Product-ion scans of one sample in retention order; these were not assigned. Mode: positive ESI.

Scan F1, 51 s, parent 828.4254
|| peak_mz || relative abundance ||
|| 119.085 || 129 ||
|| 247.132 || 23 ||
|| 263.127 || 177 ||
|| 397.201 || 916 ||
|| 414.227 || 1000 ||
|| 415.210 || 243 ||
|| 432.234 || 95 ||
|| 460.270 || 120 ||
|| 828.429 || 315 ||

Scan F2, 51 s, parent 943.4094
|| peak_mz || relative abundance ||
|| 437.194 || 295 ||
|| 438.197 || 42 ||
|| 453.165 || 37 ||
|| 469.132 || 22 ||
|| 473.147 || 613 ||
|| 529.208 || 1000 ||
|| 529.342 || 94 ||
|| 883.346 || 66 ||
|| 883.373 || 22 ||
|| 943.413 || 757 ||

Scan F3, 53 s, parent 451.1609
|| peak_mz || relative abundance ||
|| 165.031 || 24 ||
|| 175.016 || 61 ||
|| 275.068 || 37 ||
|| 331.132 || 163 ||
|| 377.094 || 90 ||
|| 387.194 || 85 ||
|| 395.103 || 255 ||
|| 433.157 || 83 ||
|| 434.177 || 86 ||
|| 451.163 || 1000 ||

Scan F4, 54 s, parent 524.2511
|| peak_mz || relative abundance ||
|| 331.130 || 124 ||
|| 377.093 || 50 ||
|| 387.196 || 73 ||
|| 395.102 || 208 ||
|| 433.155 || 73 ||
|| 451.165 || 1000 ||
|| 507.230 || 75 ||
|| 524.252 || 179 ||

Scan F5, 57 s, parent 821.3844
|| peak_mz || relative abundance ||
|| 407.184 || 1000 ||
|| 423.160 || 32 ||
|| 437.195 || 986 ||
|| 453.167 || 96 ||
|| 821.388 || 479 ||

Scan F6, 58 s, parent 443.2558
|| peak_mz || relative abundance ||
|| 59.063 || 234 ||
|| 100.113 || 35 ||
|| 119.087 || 68 ||
|| 120.089 || 20 ||
|| 263.132 || 55 ||
|| 264.132 || 67 ||
|| 389.341 || 48 ||
|| 398.207 || 107 ||
|| 407.357 || 22 ||
|| 443.256 || 1000 ||

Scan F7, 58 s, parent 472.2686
|| peak_mz || relative abundance ||
|| 74.100 || 40 ||
|| 88.077 || 205 ||
|| 88.114 || 155 ||
|| 119.087 || 47 ||
|| 133.064 || 48 ||
|| 251.127 || 87 ||
|| 303.152 || 24 ||
|| 427.208 || 121 ||
|| 437.343 || 42 ||
|| 472.274 || 1000 ||

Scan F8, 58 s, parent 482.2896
|| peak_mz || relative abundance ||
|| 100.112 || 429 ||
|| 279.229 || 159 ||
|| 401.347 || 188 ||
|| 411.324 || 171 ||
|| 426.119 || 72 ||
|| 429.336 || 582 ||
|| 437.388 || 73 ||
|| 447.346 || 823 ||
|| 465.356 || 693 ||
|| 482.291 || 1000 ||

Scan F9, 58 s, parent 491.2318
|| peak_mz || relative abundance ||
|| 59.063 || 206 ||
|| 371.217 || 73 ||
|| 403.353 || 110 ||
|| 419.336 || 44 ||
|| 455.352 || 126 ||
|| 456.238 || 81 ||
|| 473.363 || 141 ||
|| 474.210 || 70 ||
|| 474.227 || 65 ||
|| 491.230 || 1000 ||

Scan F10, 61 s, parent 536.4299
|| peak_mz || relative abundance ||
|| 223.170 || 237 ||
|| 277.216 || 192 ||
|| 393.085 || 172 ||
|| 399.181 || 219 ||
|| 449.151 || 264 ||
|| 483.387 || 210 ||
|| 501.393 || 1000 ||
|| 519.236 || 641 ||
|| 519.400 || 184 ||
|| 536.425 || 559 ||

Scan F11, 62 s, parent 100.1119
|| peak_mz || relative abundance ||
|| 53.042 || 45 ||
|| 55.057 || 1000 ||
|| 83.087 || 734 ||
|| 100.114 || 646 ||

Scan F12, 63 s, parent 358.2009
|| peak_mz || relative abundance ||
|| 91.057 || 98 ||
|| 149.024 || 172 ||
|| 152.064 || 70 ||
|| 173.130 || 83 ||
|| 205.086 || 99 ||
|| 229.046 || 75 ||
|| 256.966 || 400 ||
|| 313.145 || 226 ||
|| 341.094 || 1000 ||
|| 358.204 || 841 ||

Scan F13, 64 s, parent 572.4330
|| peak_mz || relative abundance ||
|| 89.061 || 26 ||
|| 133.086 || 33 ||
|| 177.111 || 42 ||
|| 219.172 || 37 ||
|| 306.242 || 70 ||
|| 371.226 || 31 ||
|| 415.250 || 127 ||
|| 519.412 || 30 ||
|| 555.409 || 159 ||
|| 572.438 || 1000 ||

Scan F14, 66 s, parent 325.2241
|| peak_mz || relative abundance ||
|| 59.063 || 975 ||
|| 88.112 || 44 ||
|| 98.096 || 65 ||
|| 98.984 || 28 ||
|| 196.148 || 27 ||
|| 208.169 || 67 ||
|| 265.149 || 102 ||
|| 280.163 || 40 ||
|| 283.174 || 27 ||
|| 325.226 || 1000 ||

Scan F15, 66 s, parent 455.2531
|| peak_mz || relative abundance ||
|| 59.062 || 462 ||
|| 391.356 || 10 ||
|| 395.157 || 10 ||
|| 401.337 || 12 ||
|| 419.363 || 11 ||
|| 437.362 || 22 ||
|| 455.254 || 1000 ||

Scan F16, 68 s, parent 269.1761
|| peak_mz || relative abundance ||
|| 80.974 || 54 ||
|| 82.977 || 54 ||
|| 98.984 || 959 ||
|| 100.989 || 1000 ||
|| 155.047 || 108 ||
|| 156.051 || 145 ||
|| 157.048 || 208 ||
|| 212.115 || 183 ||
|| 213.113 || 371 ||
|| 269.178 || 631 ||

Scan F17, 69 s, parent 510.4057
|| peak_mz || relative abundance ||
|| 100.111 || 82 ||
|| 244.270 || 75 ||
|| 359.280 || 86 ||
|| 397.194 || 83 ||
|| 439.356 || 209 ||
|| 457.350 || 122 ||
|| 457.374 || 313 ||
|| 475.378 || 621 ||
|| 493.388 || 594 ||
|| 510.403 || 1000 ||

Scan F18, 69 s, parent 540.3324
|| peak_mz || relative abundance ||
|| 100.113 || 132 ||
|| 119.084 || 46 ||
|| 274.274 || 506 ||
|| 327.193 || 30 ||
|| 441.227 || 117 ||
|| 469.359 || 30 ||
|| 480.310 || 27 ||
|| 481.233 || 65 ||
|| 487.378 || 82 ||
|| 540.330 || 1000 ||

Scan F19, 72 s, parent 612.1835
|| peak_mz || relative abundance ||
|| 100.111 || 44 ||
|| 223.051 || 91 ||
|| 279.117 || 180 ||
|| 335.179 || 110 ||
|| 483.036 || 68 ||
|| 539.100 || 260 ||
|| 565.153 || 27 ||
|| 577.425 || 31 ||
|| 595.163 || 1000 ||
|| 612.189 || 754 ||

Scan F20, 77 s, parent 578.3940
|| peak_mz || relative abundance ||
|| 104.107 || 20 ||
|| 184.073 || 142 ||
|| 502.328 || 67 ||
|| 520.339 || 1000 ||
|| 578.392 || 146 ||

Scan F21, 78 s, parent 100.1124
|| peak_mz || relative abundance ||
|| 53.043 || 47 ||
|| 55.058 || 1000 ||
|| 83.088 || 751 ||
|| 100.115 || 604 ||

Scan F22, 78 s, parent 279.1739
|| peak_mz || relative abundance ||
|| 98.976 || 937 ||
|| 149.023 || 1000 ||
|| 158.995 || 602 ||
|| 159.033 || 674 ||
|| 173.052 || 90 ||
|| 201.047 || 614 ||
|| 205.087 || 86 ||
|| 219.016 || 91 ||
|| 219.052 || 204 ||
|| 219.091 || 148 ||

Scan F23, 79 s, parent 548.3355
|| peak_mz || relative abundance ||
|| 100.113 || 24 ||
|| 184.073 || 369 ||
|| 243.018 || 36 ||
|| 407.259 || 16 ||
|| 449.185 || 145 ||
|| 475.124 || 27 ||
|| 487.223 || 29 ||
|| 505.231 || 100 ||
|| 531.193 || 30 ||
|| 548.333 || 1000 ||

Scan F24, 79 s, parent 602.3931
|| peak_mz || relative abundance ||
|| 104.107 || 24 ||
|| 184.074 || 90 ||
|| 526.328 || 55 ||
|| 544.341 || 1000 ||
|| 602.394 || 133 ||

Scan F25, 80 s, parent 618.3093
|| peak_mz || relative abundance ||
|| 104.108 || 32 ||
|| 319.193 || 40 ||
|| 439.189 || 11 ||
|| 443.192 || 20 ||
|| 455.189 || 44 ||
|| 499.218 || 35 ||
|| 502.262 || 62 ||
|| 558.288 || 143 ||
|| 559.173 || 14 ||
|| 618.308 || 1000 ||

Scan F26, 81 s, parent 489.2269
|| peak_mz || relative abundance ||
|| 59.063 || 207 ||
|| 105.068 || 25 ||
|| 133.065 || 31 ||
|| 135.079 || 16 ||
|| 249.116 || 44 ||
|| 250.117 || 38 ||
|| 416.233 || 20 ||
|| 472.288 || 18 ||
|| 472.298 || 31 ||
|| 489.230 || 1000 ||

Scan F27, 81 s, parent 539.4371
|| peak_mz || relative abundance ||
|| 104.108 || 502 ||
|| 319.195 || 249 ||
|| 455.189 || 592 ||
|| 502.331 || 823 ||
|| 503.405 || 326 ||
|| 504.406 || 347 ||
|| 509.775 || 327 ||
|| 521.422 || 1000 ||
|| 522.425 || 203 ||
|| 539.435 || 808 ||

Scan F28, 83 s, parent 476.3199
|| peak_mz || relative abundance ||
|| 74.099 || 247 ||
|| 243.020 || 29 ||
|| 310.140 || 27 ||
|| 393.226 || 22 ||
|| 431.174 || 1000 ||
|| 435.123 || 37 ||
|| 459.268 || 22 ||
|| 476.322 || 609 ||

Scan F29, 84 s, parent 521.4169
|| peak_mz || relative abundance ||
|| 86.098 || 43 ||
|| 104.108 || 244 ||
|| 105.111 || 67 ||
|| 125.000 || 60 ||
|| 184.074 || 1000 ||
|| 185.077 || 316 ||
|| 338.278 || 47 ||
|| 444.260 || 30 ||
|| 503.334 || 617 ||
|| 519.683 || 43 ||

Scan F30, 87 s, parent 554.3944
|| peak_mz || relative abundance ||
|| 184.073 || 374 ||
|| 478.325 || 36 ||
|| 496.340 || 1000 ||
|| 501.395 || 23 ||
|| 519.405 || 62 ||
|| 537.414 || 47 ||
|| 554.395 || 326 ||

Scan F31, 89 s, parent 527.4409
|| peak_mz || relative abundance ||
|| 59.063 || 241 ||
|| 125.107 || 17 ||
|| 386.278 || 16 ||
|| 467.259 || 14 ||
|| 467.279 || 11 ||
|| 468.278 || 11 ||
|| 486.287 || 18 ||
|| 510.316 || 18 ||
|| 510.396 || 32 ||
|| 527.443 || 1000 ||

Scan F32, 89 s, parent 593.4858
|| peak_mz || relative abundance ||
|| 100.111 || 107 ||
|| 119.086 || 301 ||
|| 533.351 || 247 ||
|| 534.265 || 488 ||
|| 540.452 || 122 ||
|| 548.273 || 535 ||
|| 558.460 || 297 ||
|| 575.452 || 134 ||
|| 575.479 || 147 ||
|| 593.479 || 1000 ||

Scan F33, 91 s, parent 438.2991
|| peak_mz || relative abundance ||
|| 100.113 || 536 ||
|| 189.130 || 44 ||
|| 239.150 || 43 ||
|| 339.264 || 52 ||
|| 375.321 || 69 ||
|| 385.310 || 85 ||
|| 403.319 || 124 ||
|| 421.331 || 108 ||
|| 421.358 || 72 ||
|| 438.302 || 1000 ||

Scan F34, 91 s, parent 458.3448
|| peak_mz || relative abundance ||
|| 121.063 || 72 ||
|| 133.085 || 53 ||
|| 165.090 || 66 ||
|| 247.203 || 58 ||
|| 291.234 || 64 ||
|| 315.180 || 421 ||
|| 400.353 || 50 ||
|| 441.226 || 53 ||
|| 441.322 || 757 ||
|| 458.349 || 1000 ||

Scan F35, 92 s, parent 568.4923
|| peak_mz || relative abundance ||
|| 100.113 || 139 ||
|| 104.108 || 75 ||
|| 146.982 || 44 ||
|| 184.074 || 27 ||
|| 363.290 || 44 ||
|| 469.395 || 36 ||
|| 508.342 || 30 ||
|| 509.265 || 1000 ||
|| 566.532 || 26 ||
|| 568.492 || 277 ||

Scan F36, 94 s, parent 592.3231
|| peak_mz || relative abundance ||
|| 119.088 || 143 ||
|| 277.218 || 179 ||
|| 279.232 || 244 ||
|| 496.341 || 123 ||
|| 518.317 || 97 ||
|| 533.263 || 1000 ||
|| 539.439 || 116 ||
|| 547.262 || 246 ||
|| 557.426 || 104 ||
|| 557.456 || 936 ||

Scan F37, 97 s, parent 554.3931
|| peak_mz || relative abundance ||
|| 104.108 || 29 ||
|| 184.073 || 138 ||
|| 478.330 || 82 ||
|| 496.340 || 1000 ||
|| 554.395 || 134 ||

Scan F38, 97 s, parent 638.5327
|| peak_mz || relative abundance ||
|| 100.113 || 110 ||
|| 184.074 || 127 ||
|| 419.186 || 25 ||
|| 478.259 || 59 ||
|| 496.344 || 99 ||
|| 518.323 || 26 ||
|| 534.292 || 175 ||
|| 578.324 || 33 ||
|| 580.361 || 43 ||
|| 638.525 || 1000 ||

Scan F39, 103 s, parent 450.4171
|| peak_mz || relative abundance ||
|| 88.077 || 143 ||
|| 88.113 || 804 ||
|| 100.114 || 309 ||
|| 351.205 || 154 ||
|| 415.311 || 96 ||
|| 415.339 || 96 ||
|| 432.323 || 97 ||
|| 432.362 || 188 ||
|| 433.153 || 1000 ||
|| 450.415 || 947 ||

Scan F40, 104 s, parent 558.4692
|| peak_mz || relative abundance ||
|| 189.164 || 112 ||
|| 207.175 || 154 ||
|| 245.227 || 108 ||
|| 263.237 || 158 ||
|| 281.249 || 1000 ||
|| 299.260 || 220 ||
|| 317.271 || 578 ||
|| 523.437 || 375 ||
|| 541.448 || 451 ||
|| 558.466 || 537 ||

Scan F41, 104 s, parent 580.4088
|| peak_mz || relative abundance ||
|| 104.108 || 22 ||
|| 184.074 || 108 ||
|| 504.345 || 63 ||
|| 522.356 || 1000 ||
|| 580.406 || 174 ||

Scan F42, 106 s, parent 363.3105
|| peak_mz || relative abundance ||
|| 89.059 || 144 ||
|| 133.086 || 261 ||
|| 177.116 || 140 ||
|| 195.124 || 784 ||
|| 251.049 || 100 ||
|| 280.209 || 88 ||
|| 281.172 || 132 ||
|| 303.219 || 616 ||
|| 346.018 || 107 ||
|| 363.306 || 1000 ||

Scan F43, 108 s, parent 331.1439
|| peak_mz || relative abundance ||
|| 149.025 || 56 ||
|| 205.099 || 116 ||
|| 206.096 || 43 ||
|| 220.125 || 830 ||
|| 223.148 || 59 ||
|| 235.149 || 1000 ||
|| 281.110 || 46 ||
|| 313.137 || 101 ||
|| 314.148 || 88 ||
|| 331.148 || 219 ||

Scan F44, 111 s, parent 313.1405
|| peak_mz || relative abundance ||
|| 91.054 || 835 ||
|| 100.114 || 40 ||
|| 121.028 || 44 ||
|| 149.023 || 1000 ||
|| 205.084 || 312 ||
|| 220.127 || 268 ||
|| 235.147 || 399 ||
|| 239.077 || 44 ||
|| 296.153 || 39 ||
|| 313.142 || 266 ||

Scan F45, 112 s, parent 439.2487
|| peak_mz || relative abundance ||
|| 135.080 || 34 ||
|| 207.102 || 26 ||
|| 263.127 || 29 ||
|| 319.194 || 1000 ||
|| 320.194 || 27 ||
|| 379.215 || 146 ||
|| 439.247 || 294 ||

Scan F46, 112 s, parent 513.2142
|| peak_mz || relative abundance ||
|| 457.152 || 1000 ||
|| 513.214 || 386 ||

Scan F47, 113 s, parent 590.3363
|| peak_mz || relative abundance ||
|| 100.113 || 61 ||
|| 165.032 || 22 ||
|| 183.041 || 53 ||
|| 229.002 || 224 ||
|| 379.108 || 53 ||
|| 435.170 || 1000 ||
|| 491.232 || 217 ||
|| 590.337 || 648 ||

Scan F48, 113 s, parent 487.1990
|| peak_mz || relative abundance ||
|| 219.053 || 141 ||
|| 319.201 || 25 ||
|| 353.126 || 76 ||
|| 428.290 || 39 ||
|| 434.382 || 41 ||
|| 443.318 || 36 ||
|| 443.357 || 14 ||
|| 469.299 || 15 ||
|| 470.396 || 39 ||
|| 487.202 || 1000 ||

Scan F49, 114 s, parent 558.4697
|| peak_mz || relative abundance ||
|| 261.206 || 166 ||
|| 263.238 || 249 ||
|| 281.247 || 1000 ||
|| 299.259 || 229 ||
|| 317.270 || 562 ||
|| 417.298 || 440 ||
|| 505.429 || 532 ||
|| 523.436 || 715 ||
|| 541.447 || 405 ||
|| 558.466 || 654 ||

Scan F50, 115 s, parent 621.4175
|| peak_mz || relative abundance ||
|| 100.112 || 17 ||
|| 184.073 || 40 ||
|| 213.053 || 24 ||
|| 259.013 || 41 ||
|| 409.122 || 19 ||
|| 465.179 || 82 ||
|| 466.184 || 172 ||
|| 522.249 || 33 ||
|| 522.356 || 108 ||
|| 621.418 || 1000 ||

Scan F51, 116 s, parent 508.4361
|| peak_mz || relative abundance ||
|| 100.112 || 330 ||
|| 229.008 || 19 ||
|| 281.051 || 26 ||
|| 367.285 || 50 ||
|| 379.111 || 18 ||
|| 409.323 || 25 ||
|| 435.168 || 85 ||
|| 491.233 || 51 ||
|| 491.377 || 55 ||
|| 508.435 || 1000 ||

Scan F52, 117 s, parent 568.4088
|| peak_mz || relative abundance ||
|| 104.107 || 26 ||
|| 184.073 || 118 ||
|| 492.345 || 74 ||
|| 510.355 || 1000 ||
|| 568.408 || 140 ||

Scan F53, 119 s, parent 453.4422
|| peak_mz || relative abundance ||
|| 100.113 || 554 ||
|| 239.149 || 77 ||
|| 336.323 || 469 ||
|| 354.319 || 157 ||
|| 417.382 || 68 ||
|| 418.343 || 252 ||
|| 435.373 || 139 ||
|| 436.156 || 198 ||
|| 436.353 || 174 ||
|| 453.443 || 1000 ||

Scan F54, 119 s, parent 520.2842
|| peak_mz || relative abundance ||
|| 100.113 || 36 ||
|| 171.117 || 39 ||
|| 184.073 || 37 ||
|| 257.058 || 27 ||
|| 283.108 || 29 ||
|| 313.119 || 228 ||
|| 369.186 || 42 ||
|| 447.192 || 442 ||
|| 503.257 || 1000 ||
|| 520.286 || 190 ||

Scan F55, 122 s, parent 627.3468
|| peak_mz || relative abundance ||
|| 96.079 || 15 ||
|| 97.076 || 414 ||
|| 139.120 || 76 ||
|| 545.337 || 16 ||
|| 567.275 || 17 ||
|| 567.292 || 25 ||
|| 567.378 || 17 ||
|| 574.431 || 25 ||
|| 610.235 || 78 ||
|| 627.345 || 1000 ||

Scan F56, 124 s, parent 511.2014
|| peak_mz || relative abundance ||
|| 104.108 || 229 ||
|| 105.111 || 64 ||
|| 125.000 || 77 ||
|| 184.073 || 1000 ||
|| 185.076 || 251 ||
|| 328.291 || 61 ||
|| 455.133 || 500 ||
|| 492.342 || 41 ||
|| 493.347 || 457 ||
|| 511.196 || 906 ||

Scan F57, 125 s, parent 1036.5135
|| peak_mz || relative abundance ||
|| 119.086 || 35 ||
|| 307.118 || 22 ||
|| 397.200 || 63 ||
|| 411.180 || 32 ||
|| 531.274 || 1000 ||
|| 548.300 || 436 ||
|| 1036.507 || 359 ||

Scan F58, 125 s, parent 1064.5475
|| peak_mz || relative abundance ||
|| 531.272 || 145 ||
|| 576.327 || 1000 ||
|| 1064.535 || 156 ||

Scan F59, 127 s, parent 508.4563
|| peak_mz || relative abundance ||
|| 104.107 || 298 ||
|| 184.073 || 158 ||
|| 323.032 || 139 ||
|| 377.092 || 111 ||
|| 378.095 || 291 ||
|| 379.097 || 577 ||
|| 434.159 || 140 ||
|| 435.159 || 526 ||
|| 491.222 || 1000 ||
|| 508.456 || 127 ||

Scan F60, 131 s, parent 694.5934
|| peak_mz || relative abundance ||
|| 100.113 || 100 ||
|| 184.073 || 69 ||
|| 377.198 || 53 ||
|| 378.202 || 65 ||
|| 573.418 || 182 ||
|| 574.421 || 955 ||
|| 579.534 || 623 ||
|| 633.436 || 49 ||
|| 634.435 || 1000 ||
|| 694.601 || 973 ||

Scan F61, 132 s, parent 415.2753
|| peak_mz || relative abundance ||
|| 119.086 || 20 ||
|| 295.195 || 1000 ||
|| 355.216 || 209 ||
|| 355.251 || 44 ||

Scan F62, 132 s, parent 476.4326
|| peak_mz || relative abundance ||
|| 100.112 || 249 ||
|| 295.193 || 500 ||
|| 296.197 || 953 ||
|| 355.216 || 74 ||
|| 355.249 || 31 ||
|| 356.219 || 312 ||
|| 356.255 || 64 ||
|| 416.247 || 24 ||
|| 416.274 || 50 ||
|| 476.432 || 1000 ||

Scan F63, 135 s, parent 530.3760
|| peak_mz || relative abundance ||
|| 119.085 || 18 ||
|| 274.272 || 21 ||
|| 341.305 || 70 ||
|| 347.318 || 30 ||
|| 379.190 || 67 ||
|| 429.171 || 26 ||
|| 471.299 || 314 ||
|| 485.217 || 61 ||
|| 489.320 || 25 ||
|| 530.372 || 1000 ||

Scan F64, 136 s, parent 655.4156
|| peak_mz || relative abundance ||
|| 59.062 || 32 ||
|| 125.107 || 17 ||
|| 301.208 || 23 ||
|| 377.191 || 15 ||
|| 431.142 || 30 ||
|| 535.461 || 23 ||
|| 595.517 || 29 ||
|| 637.306 || 92 ||
|| 638.311 || 25 ||
|| 655.421 || 1000 ||

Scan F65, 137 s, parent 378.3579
|| peak_mz || relative abundance ||
|| 100.112 || 100 ||
|| 151.096 || 89 ||
|| 201.044 || 68 ||
|| 256.968 || 38 ||
|| 257.967 || 52 ||
|| 279.093 || 607 ||
|| 295.183 || 30 ||
|| 296.202 || 21 ||
|| 333.301 || 45 ||
|| 378.357 || 1000 ||

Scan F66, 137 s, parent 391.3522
|| peak_mz || relative abundance ||
|| 57.073 || 29 ||
|| 59.063 || 81 ||
|| 100.113 || 30 ||
|| 113.130 || 34 ||
|| 149.023 || 1000 ||
|| 167.034 || 154 ||
|| 279.160 || 89 ||
|| 308.164 || 45 ||
|| 331.148 || 63 ||
|| 391.357 || 561 ||

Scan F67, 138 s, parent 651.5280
|| peak_mz || relative abundance ||
|| 59.063 || 114 ||
|| 184.073 || 719 ||
|| 185.077 || 194 ||
|| 593.478 || 33 ||
|| 634.393 || 23 ||
|| 651.530 || 1000 ||

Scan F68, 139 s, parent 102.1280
|| peak_mz || relative abundance ||
|| 58.069 || 87 ||
|| 60.048 || 618 ||
|| 60.084 || 149 ||
|| 61.064 || 13 ||
|| 74.098 || 57 ||
|| 102.130 || 1000 ||

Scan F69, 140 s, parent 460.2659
|| peak_mz || relative abundance ||
|| 100.115 || 198 ||
|| 107.087 || 37 ||
|| 119.086 || 350 ||
|| 129.052 || 41 ||
|| 135.079 || 200 ||
|| 281.132 || 45 ||
|| 281.147 || 75 ||
|| 340.245 || 17 ||
|| 415.215 || 603 ||
|| 460.268 || 1000 ||

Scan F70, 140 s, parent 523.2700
|| peak_mz || relative abundance ||
|| 59.064 || 183 ||
|| 185.081 || 45 ||
|| 235.142 || 57 ||
|| 403.213 || 690 ||
|| 463.222 || 127 ||
|| 463.274 || 36 ||
|| 487.416 || 87 ||
|| 505.405 || 98 ||
|| 505.435 || 207 ||
|| 523.272 || 1000 ||

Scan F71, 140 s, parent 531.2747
|| peak_mz || relative abundance ||
|| 119.086 || 421 ||
|| 133.065 || 103 ||
|| 235.148 || 30 ||
|| 263.128 || 67 ||
|| 279.122 || 16 ||
|| 307.118 || 52 ||
|| 397.200 || 92 ||
|| 411.181 || 78 ||
|| 472.310 || 39 ||
|| 531.275 || 1000 ||

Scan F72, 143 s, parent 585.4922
|| peak_mz || relative abundance ||
|| 89.061 || 152 ||
|| 133.086 || 327 ||
|| 177.113 || 207 ||
|| 219.175 || 328 ||
|| 220.179 || 368 ||
|| 221.180 || 149 ||
|| 371.227 || 901 ||
|| 372.231 || 1000 ||
|| 527.382 || 262 ||
|| 568.452 || 371 ||

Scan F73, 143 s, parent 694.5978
|| peak_mz || relative abundance ||
|| 100.113 || 116 ||
|| 184.073 || 12 ||
|| 279.235 || 15 ||
|| 524.371 || 17 ||
|| 579.534 || 218 ||
|| 595.483 || 20 ||
|| 633.435 || 13 ||
|| 634.440 || 107 ||
|| 677.502 || 14 ||
|| 694.598 || 1000 ||

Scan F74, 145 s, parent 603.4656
|| peak_mz || relative abundance ||
|| 321.210 || 1000 ||
|| 603.467 || 765 ||

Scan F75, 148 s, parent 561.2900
|| peak_mz || relative abundance ||
|| 59.063 || 89 ||
|| 441.176 || 21 ||
|| 479.201 || 51 ||
|| 487.287 || 18 ||
|| 501.298 || 25 ||
|| 520.253 || 29 ||
|| 525.459 || 25 ||
|| 543.471 || 27 ||
|| 544.487 || 17 ||
|| 561.289 || 1000 ||

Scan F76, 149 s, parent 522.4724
|| peak_mz || relative abundance ||
|| 88.113 || 315 ||
|| 104.107 || 152 ||
|| 184.073 || 436 ||
|| 379.100 || 93 ||
|| 504.352 || 161 ||
|| 504.410 || 121 ||
|| 505.241 || 386 ||
|| 505.415 || 72 ||
|| 505.431 || 142 ||
|| 522.471 || 1000 ||

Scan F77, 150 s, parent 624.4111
|| peak_mz || relative abundance ||
|| 59.063 || 107 ||
|| 100.117 || 35 ||
|| 184.074 || 53 ||
|| 279.235 || 47 ||
|| 524.362 || 90 ||
|| 525.384 || 81 ||
|| 562.312 || 76 ||
|| 606.412 || 46 ||
|| 607.445 || 77 ||
|| 624.413 || 1000 ||

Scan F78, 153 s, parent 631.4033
|| peak_mz || relative abundance ||
|| 100.113 || 141 ||
|| 101.112 || 63 ||
|| 119.086 || 207 ||
|| 120.089 || 67 ||
|| 133.065 || 51 ||
|| 263.129 || 72 ||
|| 397.203 || 67 ||
|| 398.206 || 107 ||
|| 531.275 || 225 ||
|| 532.279 || 1000 ||

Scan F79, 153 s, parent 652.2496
|| peak_mz || relative abundance ||
|| 100.115 || 43 ||
|| 184.073 || 204 ||
|| 185.076 || 68 ||
|| 321.203 || 55 ||
|| 579.224 || 119 ||
|| 579.254 || 47 ||
|| 592.474 || 42 ||
|| 635.286 || 1000 ||
|| 635.349 || 55 ||
|| 644.320 || 55 ||

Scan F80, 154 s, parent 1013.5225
|| peak_mz || relative abundance ||
|| 100.113 || 27 ||
|| 581.244 || 95 ||
|| 637.306 || 955 ||
|| 654.333 || 273 ||
|| 736.411 || 1000 ||
|| 737.418 || 24 ||
|| 974.930 || 47 ||
|| 1013.517 || 471 ||

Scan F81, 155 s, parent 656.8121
|| peak_mz || relative abundance ||
|| 525.181 || 77 ||
|| 527.184 || 75 ||
|| 581.239 || 365 ||
|| 582.244 || 99 ||
|| 583.246 || 380 ||
|| 637.303 || 948 ||
|| 639.309 || 1000 ||
|| 640.315 || 89 ||
|| 654.331 || 121 ||
|| 656.807 || 286 ||

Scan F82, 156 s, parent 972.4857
|| peak_mz || relative abundance ||
|| 525.180 || 27 ||
|| 581.241 || 166 ||
|| 637.303 || 1000 ||
|| 638.309 || 35 ||
|| 654.331 || 362 ||
|| 972.478 || 276 ||

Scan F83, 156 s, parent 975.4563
|| peak_mz || relative abundance ||
|| 581.242 || 130 ||
|| 582.245 || 65 ||
|| 637.303 || 819 ||
|| 638.309 || 421 ||
|| 654.332 || 156 ||
|| 655.334 || 61 ||
|| 659.285 || 646 ||
|| 660.290 || 302 ||
|| 966.937 || 42 ||
|| 975.456 || 1000 ||

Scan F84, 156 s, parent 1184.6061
|| peak_mz || relative abundance ||
|| 119.086 || 31 ||
|| 307.118 || 21 ||
|| 397.202 || 52 ||
|| 411.180 || 33 ||
|| 531.273 || 1000 ||
|| 548.301 || 109 ||
|| 637.305 || 90 ||
|| 654.329 || 32 ||
|| 1184.594 || 447 ||

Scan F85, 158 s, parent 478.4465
|| peak_mz || relative abundance ||
|| 88.075 || 66 ||
|| 88.113 || 750 ||
|| 377.210 || 74 ||
|| 395.232 || 97 ||
|| 397.357 || 212 ||
|| 415.357 || 63 ||
|| 443.354 || 90 ||
|| 460.388 || 128 ||
|| 461.365 || 94 ||
|| 478.447 || 1000 ||

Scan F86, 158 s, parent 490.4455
|| peak_mz || relative abundance ||
|| 83.087 || 19 ||
|| 100.113 || 221 ||
|| 195.125 || 12 ||
|| 309.211 || 58 ||
|| 310.213 || 121 ||
|| 369.237 || 10 ||
|| 370.237 || 48 ||
|| 391.352 || 17 ||
|| 430.255 || 10 ||
|| 490.446 || 1000 ||

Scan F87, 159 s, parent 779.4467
|| peak_mz || relative abundance ||
|| 143.118 || 271 ||
|| 143.155 || 1000 ||
|| 612.295 || 21 ||
|| 617.173 || 21 ||
|| 637.304 || 72 ||
|| 659.291 || 67 ||
|| 719.301 || 212 ||
|| 738.252 || 51 ||
|| 762.373 || 45 ||

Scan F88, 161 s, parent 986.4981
|| peak_mz || relative abundance ||
|| 531.262 || 537 ||
|| 616.162 || 386 ||
|| 617.200 || 309 ||
|| 637.301 || 353 ||
|| 659.297 || 359 ||
|| 682.361 || 243 ||
|| 716.267 || 312 ||
|| 924.340 || 354 ||
|| 926.592 || 213 ||
|| 986.493 || 1000 ||

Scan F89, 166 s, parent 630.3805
|| peak_mz || relative abundance ||
|| 83.087 || 26 ||
|| 100.113 || 345 ||
|| 119.086 || 246 ||
|| 133.065 || 60 ||
|| 263.128 || 108 ||
|| 307.118 || 53 ||
|| 397.201 || 178 ||
|| 411.180 || 87 ||
|| 531.274 || 1000 ||
|| 630.377 || 901 ||

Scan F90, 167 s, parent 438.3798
|| peak_mz || relative abundance ||
|| 89.057 || 102 ||
|| 100.114 || 139 ||
|| 133.088 || 230 ||
|| 169.027 || 492 ||
|| 239.148 || 1000 ||
|| 339.306 || 107 ||
|| 403.366 || 182 ||
|| 421.272 || 612 ||
|| 421.303 || 147 ||
|| 421.349 || 596 ||

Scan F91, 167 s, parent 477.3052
|| peak_mz || relative abundance ||
|| 59.063 || 201 ||
|| 394.195 || 44 ||
|| 395.298 || 44 ||
|| 417.237 || 75 ||
|| 419.328 || 39 ||
|| 423.352 || 34 ||
|| 441.368 || 37 ||
|| 459.388 || 53 ||
|| 460.297 || 47 ||
|| 477.311 || 1000 ||

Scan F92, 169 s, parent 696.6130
|| peak_mz || relative abundance ||
|| 59.063 || 11 ||
|| 100.113 || 140 ||
|| 281.246 || 23 ||
|| 299.259 || 8 ||
|| 309.277 || 22 ||
|| 317.269 || 22 ||
|| 581.543 || 18 ||
|| 636.458 || 44 ||
|| 679.495 || 9 ||
|| 696.613 || 1000 ||

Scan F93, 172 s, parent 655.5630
|| peak_mz || relative abundance ||
|| 59.062 || 101 ||
|| 525.176 || 22 ||
|| 526.185 || 56 ||
|| 581.245 || 45 ||
|| 582.246 || 291 ||
|| 638.306 || 1000 ||
|| 655.560 || 775 ||

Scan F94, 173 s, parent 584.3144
|| peak_mz || relative abundance ||
|| 107.049 || 19 ||
|| 159.080 || 161 ||
|| 175.014 || 40 ||
|| 231.077 || 51 ||
|| 253.121 || 21 ||
|| 483.195 || 95 ||
|| 539.255 || 719 ||
|| 549.452 || 25 ||
|| 567.466 || 24 ||
|| 584.313 || 1000 ||

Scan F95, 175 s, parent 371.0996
|| peak_mz || relative abundance ||
|| 59.063 || 269 ||
|| 73.049 || 256 ||
|| 88.112 || 137 ||
|| 251.019 || 154 ||
|| 266.995 || 1000 ||
|| 281.042 || 204 ||
|| 310.895 || 129 ||
|| 326.294 || 132 ||
|| 355.065 || 665 ||
|| 371.103 || 908 ||

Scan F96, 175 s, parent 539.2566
|| peak_mz || relative abundance ||
|| 131.086 || 52 ||
|| 159.080 || 274 ||
|| 175.014 || 64 ||
|| 184.072 || 68 ||
|| 231.076 || 101 ||
|| 253.118 || 68 ||
|| 483.200 || 143 ||
|| 521.432 || 81 ||
|| 522.425 || 181 ||
|| 539.255 || 1000 ||

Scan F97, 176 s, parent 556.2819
|| peak_mz || relative abundance ||
|| 159.079 || 219 ||
|| 223.063 || 198 ||
|| 225.064 || 133 ||
|| 268.997 || 151 ||
|| 355.070 || 236 ||
|| 357.069 || 478 ||
|| 371.102 || 359 ||
|| 372.100 || 232 ||
|| 373.101 || 925 ||
|| 539.256 || 1000 ||

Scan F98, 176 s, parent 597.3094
|| peak_mz || relative abundance ||
|| 59.062 || 144 ||
|| 281.251 || 162 ||
|| 455.137 || 439 ||
|| 537.277 || 192 ||
|| 544.471 || 145 ||
|| 561.474 || 141 ||
|| 562.493 || 435 ||
|| 579.506 || 289 ||
|| 580.501 || 156 ||
|| 597.309 || 1000 ||

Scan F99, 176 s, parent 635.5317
|| peak_mz || relative abundance ||
|| 59.063 || 100 ||
|| 337.206 || 67 ||
|| 353.199 || 45 ||
|| 355.215 || 472 ||
|| 513.315 || 41 ||
|| 536.292 || 69 ||
|| 553.258 || 118 ||
|| 575.374 || 36 ||
|| 575.420 || 58 ||
|| 635.534 || 1000 ||

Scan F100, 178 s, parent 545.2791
|| peak_mz || relative abundance ||
|| 165.031 || 30 ||
|| 183.042 || 127 ||
|| 229.001 || 331 ||
|| 379.106 || 110 ||
|| 435.170 || 1000 ||
|| 545.276 || 465 ||

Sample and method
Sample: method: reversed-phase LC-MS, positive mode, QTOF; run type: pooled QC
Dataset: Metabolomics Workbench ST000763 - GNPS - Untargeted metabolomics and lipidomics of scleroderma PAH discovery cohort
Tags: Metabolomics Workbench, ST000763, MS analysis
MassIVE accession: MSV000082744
